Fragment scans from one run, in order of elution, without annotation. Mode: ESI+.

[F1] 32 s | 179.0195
strong (>30%): 101.005
medium (5-30%): 159.007 142.976 140.013 126.997 102.095 99.004 88.006 86.001 78.995
weak (<5%): 80.963

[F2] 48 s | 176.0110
strong (>30%): 116.007 104.016 95.010 86.004
medium (5-30%): 146.009 118.028 117.998 116.996 108.993 97.996 97.004 96.001 86.995 77.989 77.000 69.989
weak (<5%): 160.079 125.013 116.159 107.077 99.008 77.094

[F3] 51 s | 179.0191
strong (>30%): 101.004
medium (5-30%): 159.008 142.979 140.010 122.098 110.004 102.006 97.007

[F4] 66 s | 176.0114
strong (>30%): 104.015 95.010 86.005
medium (5-30%): 147.010 146.008 134.980 125.012 116.006 107.880 107.093 97.005 95.999 91.979 78.997 77.990 76.999
weak (<5%): 138.973 109.046 77.024

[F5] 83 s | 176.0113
strong (>30%): 116.006 95.010
medium (5-30%): 125.013 118.952 116.999 104.015 86.004 77.000
weak (<5%): 146.006 120.967 109.987 97.994 95.998 87.994 86.997 85.940

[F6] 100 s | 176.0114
strong (>30%): 104.017 95.010 86.003
medium (5-30%): 146.009 137.010 116.008 107.001 95.998 95.095 90.896 86.995 76.998
weak (<5%): 148.116 125.005 100.983 97.005 96.016 87.931 87.880

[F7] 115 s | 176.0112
strong (>30%): 104.015 95.010
medium (5-30%): 146.007 125.014 116.008 107.001 86.994 86.005 77.001
weak (<5%): 138.126 137.143 137.020 117.004 108.995 108.855 107.144 105.013 102.952 98.014 97.997 97.005 79.022 77.989 74.976

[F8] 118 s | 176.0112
strong (>30%): 104.015 95.010
medium (5-30%): 146.009 136.952 125.012 116.007 86.995 86.004
weak (<5%): 155.014 120.965 119.147 118.002 117.012 116.861 108.997 105.015 102.944 97.997 96.123 96.010 95.932 95.101 95.084 92.987 76.998

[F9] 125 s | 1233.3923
strong (>30%): 535.147 517.139
medium (5-30%): 536.152 518.141 500.132 499.125 481.117 470.121 469.114 463.105 451.102 445.114 433.096 427.105 409.093 397.092 391.085 379.083 349.075 325.069
weak (<5%): 537.153 482.121 464.113 452.107 428.102 417.101 410.098 403.087 392.095 380.082 363.082 361.073 355.085 337.072 307.062 295.059

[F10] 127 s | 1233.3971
strong (>30%): 535.149 517.138
medium (5-30%): 536.152 518.143 500.131 499.121 482.121 481.112 469.113 463.104 451.115 446.114 445.117 433.098 428.111 427.108 417.100 409.092 397.088 391.085 379.084 367.076 349.077 337.067 325.071 321.079 307.051 295.061 107.051
weak (<5%): 519.131 434.107 380.082 375.091 373.078 362.074 361.079

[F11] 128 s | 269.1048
strong (>30%): 107.050
medium (5-30%): 235.129 212.132 191.121 191.064 145.053 138.093 116.908 105.045 95.051 79.055
weak (<5%): 116.970

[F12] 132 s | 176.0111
strong (>30%): 104.014 95.009 86.005
medium (5-30%): 134.983 125.010 117.999 116.006 107.001 95.112 94.985 86.994 78.998 77.988 77.001
weak (<5%): 146.015 118.151 117.063 117.009 116.988 115.923 98.998 97.997 97.907 90.049 89.998 89.063

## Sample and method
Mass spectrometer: Maxis II HD Bruker q-TOF
Sample: run type: standard; material: 2,4-dihydroxy-3,5,6-trimethylbenzoic acid
Title: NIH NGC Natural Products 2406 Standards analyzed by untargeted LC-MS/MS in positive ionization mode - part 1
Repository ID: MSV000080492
